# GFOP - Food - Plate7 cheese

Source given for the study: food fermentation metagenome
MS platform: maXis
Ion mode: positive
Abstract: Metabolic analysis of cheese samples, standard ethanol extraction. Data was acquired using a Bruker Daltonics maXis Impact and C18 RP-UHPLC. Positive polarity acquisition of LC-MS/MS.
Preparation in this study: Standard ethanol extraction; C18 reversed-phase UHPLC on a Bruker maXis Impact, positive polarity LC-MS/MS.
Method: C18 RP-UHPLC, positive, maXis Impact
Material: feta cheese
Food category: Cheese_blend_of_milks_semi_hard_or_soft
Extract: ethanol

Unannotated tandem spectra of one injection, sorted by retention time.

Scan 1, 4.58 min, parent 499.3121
abundant, 20-100%: [229.153,340.160,265.166,173.126,226.117,313.692,231.170,327.687,86.096,239.149,183.148,453.246,70.066,296.170]

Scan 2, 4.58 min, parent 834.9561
abundant, 20-100%: [292.128,136.075,834.957,229.154,421.170,181.096,624.875,625.377,197.128,169.133,275.101]
less abundant, 5-20%: [422.173,258.108,293.131]

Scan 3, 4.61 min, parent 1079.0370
abundant, 20-100%: [415.234,1079.037,212.102,920.963,921.467,416.237,211.143,921.967]
less abundant, 5-20%: [183.149,527.244,546.273,922.469,422.239,815.415]

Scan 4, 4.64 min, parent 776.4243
abundant, 20-100%: [245.113,583.324,725.421]
less abundant, 5-20%: [230.113,331.162,296.197,246.116,584.325,455.265,707.410,626.352,726.422,197.128,342.180]

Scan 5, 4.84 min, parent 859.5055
abundant, 20-100%: [859.506,258.109,730.954,230.114,169.134,731.455,851.001,850.500,197.129,441.309,437.205,240.098,231.170,615.874]

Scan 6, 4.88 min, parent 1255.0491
abundant, 20-100%: [941.540,941.038,942.041,942.542]
less abundant, 5-20%: [421.174,292.130,441.309,730.957,730.380,731.456,943.043,825.958,882.500,883.000]

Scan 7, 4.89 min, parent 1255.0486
abundant, 20-100%: [941.540,941.038,942.041,942.542,421.174,292.130]
less abundant, 5-20%: [441.308,730.954,730.379,731.457,882.498,825.955,136.076,943.043]

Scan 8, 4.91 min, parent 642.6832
abundant, 20-100%: [136.076,181.098,292.129]
less abundant, 5-20%: [169.134,137.079,275.103,147.046,421.172]
low abundance, 0-5%: [264.135,197.130,231.171,258.077,70.066,230.115]

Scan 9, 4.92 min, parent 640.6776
abundant, 20-100%: [136.076,181.097,292.130]
less abundant, 5-20%: [169.132,137.079,275.104,147.044,197.129,421.173,230.114]
low abundance, 0-5%: [258.111,293.132,119.050,640.678]

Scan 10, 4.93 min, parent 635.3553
abundant, 20-100%: [136.076,292.130,181.097]
less abundant, 5-20%: [231.170,137.080,169.133,275.103,197.130,421.175,86.097,258.075,183.149,264.137]
low abundance, 0-5%: [147.047]

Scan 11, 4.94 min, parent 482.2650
abundant, 20-100%: [136.076,292.130,181.097]
less abundant, 5-20%: [457.732,137.079,421.172,169.131,147.044,86.098,227.108,258.102,119.050,452.229,70.067]

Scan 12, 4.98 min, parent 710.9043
abundant, 20-100%: [227.103,686.437,491.251,199.108,326.172,265.155,687.440,615.400]
less abundant, 5-20%: [392.248,166.086,253.166,228.106,70.066,492.255]

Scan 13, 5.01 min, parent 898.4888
abundant, 20-100%: [725.421,583.325,489.240,227.103,726.424,707.412,626.354,296.198,230.114,340.187,331.162,584.328,395.266,263.144]

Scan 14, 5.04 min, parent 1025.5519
abundant, 20-100%: [640.368,323.172,673.340,641.373,392.194,526.270,929.504,395.230,491.262,859.458,532.767,859.791,410.205,582.301]

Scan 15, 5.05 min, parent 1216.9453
abundant, 20-100%: [1135.295,730.955,1135.629,731.455,1216.948,441.309,1151.694,957.543,1135.963,1134.959,957.878,995.575,1152.700,995.240]

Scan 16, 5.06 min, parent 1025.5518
abundant, 20-100%: [640.368,673.340,323.172,392.194,641.371,395.230,410.204,526.271,532.768,533.271,859.459,929.838,491.265,929.506]

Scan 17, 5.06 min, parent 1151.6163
abundant, 20-100%: [735.373,1151.616,491.252,736.376,661.372,806.411,417.251,346.214,326.172,492.255]
less abundant, 5-20%: [570.294,247.145,227.103,986.537]

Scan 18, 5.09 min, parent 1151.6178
abundant, 20-100%: [735.373,491.252,1151.614,736.374,417.251,806.410,346.213,661.373,326.171,492.254,227.102]
less abundant, 5-20%: [570.294,247.144,807.416]

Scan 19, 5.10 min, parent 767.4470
abundant, 20-100%: [227.103,491.251,326.173,199.107,265.156,448.788]
less abundant, 5-20%: [728.483,492.252,635.371,166.086,298.177,228.104,449.291,729.484]

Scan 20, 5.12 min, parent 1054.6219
abundant, 20-100%: [1054.620,647.341,292.129,421.173,227.176,441.307,136.075,518.297,199.181,390.240,648.345]
less abundant, 5-20%: [534.257,341.183,258.110]

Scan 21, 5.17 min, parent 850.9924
abundant, 20-100%: [437.205,169.134,338.135,409.209,231.171,441.309,550.289,211.145,183.149,438.207]
less abundant, 5-20%: [324.228,607.311,197.129,410.213]

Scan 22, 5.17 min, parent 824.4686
abundant, 20-100%: [227.103,491.251,326.172,199.108,492.254,265.155,735.372]
less abundant, 5-20%: [471.225,245.128,457.286,692.393,806.411,298.176,505.813]

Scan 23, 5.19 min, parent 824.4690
abundant, 20-100%: [227.103,491.251,326.172,199.108,265.155,492.255]
less abundant, 5-20%: [735.373,471.225,457.286,228.107,245.129,743.459,298.176,806.409]

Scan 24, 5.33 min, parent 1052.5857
abundant, 20-100%: [491.252,735.373,227.103,326.173,806.409,492.256,736.376,471.226,807.414]
less abundant, 5-20%: [199.108,570.293,70.067,542.275,1052.589]

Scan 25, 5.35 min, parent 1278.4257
abundant, 20-100%: [929.503,929.836,859.457,929.168,859.791,730.954,1151.698,533.310,930.171,859.123,731.457,673.341,183.149,441.308]

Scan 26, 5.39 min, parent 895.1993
abundant, 20-100%: [183.149,136.075,573.831,859.789,859.458,323.171,673.340,752.069,678.899,120.082,231.171,751.737,752.404,574.336]

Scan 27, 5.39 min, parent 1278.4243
abundant, 20-100%: [929.501,859.456,929.839,929.168,930.169,859.788,859.126,730.954,731.455,533.310,1151.698,673.339,441.307,860.125]

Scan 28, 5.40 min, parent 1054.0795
abundant, 20-100%: [245.114,583.329,827.429]
less abundant, 5-20%: [584.329,246.118,199.147,698.388,917.997,566.332,917.508,129.104,323.170,226.122,541.299]

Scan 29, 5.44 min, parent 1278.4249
abundant, 20-100%: [929.505,859.457,929.837,929.167,930.174,859.793,1151.696,859.124,731.458,730.956,533.313,183.150,441.309,673.342]

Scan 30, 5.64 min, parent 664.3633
abundant, 20-100%: [622.029,227.102,120.080,326.171,199.145]
less abundant, 5-20%: [166.088,171.152,217.132,623.039,471.224,199.108,245.124,473.242,491.250]

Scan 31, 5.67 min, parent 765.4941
abundant, 20-100%: [261.160,374.244,233.165]
less abundant, 5-20%: [521.314,120.080,375.248,262.164,245.184,522.314,634.403,234.168,493.320,408.229,392.257]

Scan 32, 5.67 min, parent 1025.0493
abundant, 20-100%: [300.191,201.124,489.240,227.102,583.324,340.162,463.257,340.188,263.141,490.238,211.144,183.148,871.141,136.077]

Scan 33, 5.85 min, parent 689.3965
abundant, 20-100%: [120.080,326.170,199.144,171.148,245.185,86.098,245.127,471.225]
less abundant, 5-20%: [217.134,227.102,270.184,445.248,570.292,121.084]

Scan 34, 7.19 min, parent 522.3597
abundant, 20-100%: [184.074,522.354]
less abundant, 5-20%: [104.107]
low abundance, 0-5%: [505.342]

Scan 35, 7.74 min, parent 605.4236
abundant, 20-100%: [605.425]
low abundance, 0-5%: [605.238]

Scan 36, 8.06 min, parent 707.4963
abundant, 20-100%: [707.494]
low abundance, 0-5%: [291.236,644.024]

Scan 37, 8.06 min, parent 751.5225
abundant, 20-100%: [751.517]
less abundant, 5-20%: [184.075]

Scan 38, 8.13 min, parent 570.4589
abundant, 20-100%: [133.084,371.229,177.112,89.060]

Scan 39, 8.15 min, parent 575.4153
abundant, 20-100%: [575.415]
low abundance, 0-5%: [575.330]

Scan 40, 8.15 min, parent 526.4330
abundant, 20-100%: [133.087,89.062,177.111,327.204]

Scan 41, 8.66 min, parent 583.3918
abundant, 20-100%: [583.392]
less abundant, 5-20%: [558.019]
low abundance, 0-5%: [184.072,580.383]

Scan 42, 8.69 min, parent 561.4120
abundant, 20-100%: [559.422]
less abundant, 5-20%: [310.309]

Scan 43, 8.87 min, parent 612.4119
abundant, 20-100%: [612.414]

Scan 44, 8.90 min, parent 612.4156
abundant, 20-100%: [612.415]

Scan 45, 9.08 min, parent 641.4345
abundant, 20-100%: [641.436]
low abundance, 0-5%: [171.015,184.074]

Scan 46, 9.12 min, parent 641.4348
abundant, 20-100%: [641.437]
low abundance, 0-5%: [563.382]

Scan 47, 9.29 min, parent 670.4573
abundant, 20-100%: [670.457]
less abundant, 5-20%: [667.403,184.073]

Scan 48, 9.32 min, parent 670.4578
abundant, 20-100%: [670.458]
low abundance, 0-5%: [667.401,622.024,668.378]

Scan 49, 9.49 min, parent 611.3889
abundant, 20-100%: [611.389]
less abundant, 5-20%: [588.393,371.157]

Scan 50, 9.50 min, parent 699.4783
abundant, 20-100%: [699.478]

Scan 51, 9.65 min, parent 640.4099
abundant, 20-100%: [640.411]
less abundant, 5-20%: [617.412]
low abundance, 0-5%: [618.419]

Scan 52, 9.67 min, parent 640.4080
abundant, 20-100%: [640.412]
less abundant, 5-20%: [617.403,617.912,283.266]

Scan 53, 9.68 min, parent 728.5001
abundant, 20-100%: [728.500]
less abundant, 5-20%: [184.073]

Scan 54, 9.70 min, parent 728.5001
abundant, 20-100%: [728.500]
less abundant, 5-20%: [184.074]
low abundance, 0-5%: [505.338,117.090,206.138]

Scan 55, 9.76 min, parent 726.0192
abundant, 20-100%: [389.253,337.100,723.599,175.125,233.179]

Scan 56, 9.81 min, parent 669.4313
abundant, 20-100%: [669.430]
less abundant, 5-20%: [646.427,667.406,646.926]
low abundance, 0-5%: [647.441,184.077,622.031]

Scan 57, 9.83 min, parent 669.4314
abundant, 20-100%: [669.429]
less abundant, 5-20%: [667.408,646.935]
low abundance, 0-5%: [646.422,622.023,647.435]

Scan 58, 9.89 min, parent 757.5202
abundant, 20-100%: [757.519,184.073]
less abundant, 5-20%: [755.449]
low abundance, 0-5%: [117.089,447.292]

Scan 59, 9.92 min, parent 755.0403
abundant, 20-100%: [184.073,563.373,186.130,447.296,233.177,621.426]

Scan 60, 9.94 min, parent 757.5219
abundant, 20-100%: [757.522]
less abundant, 5-20%: [184.073]
low abundance, 0-5%: [755.459,447.289,505.329,389.253,117.093,679.460,99.081,233.181,621.435,175.134,563.377]
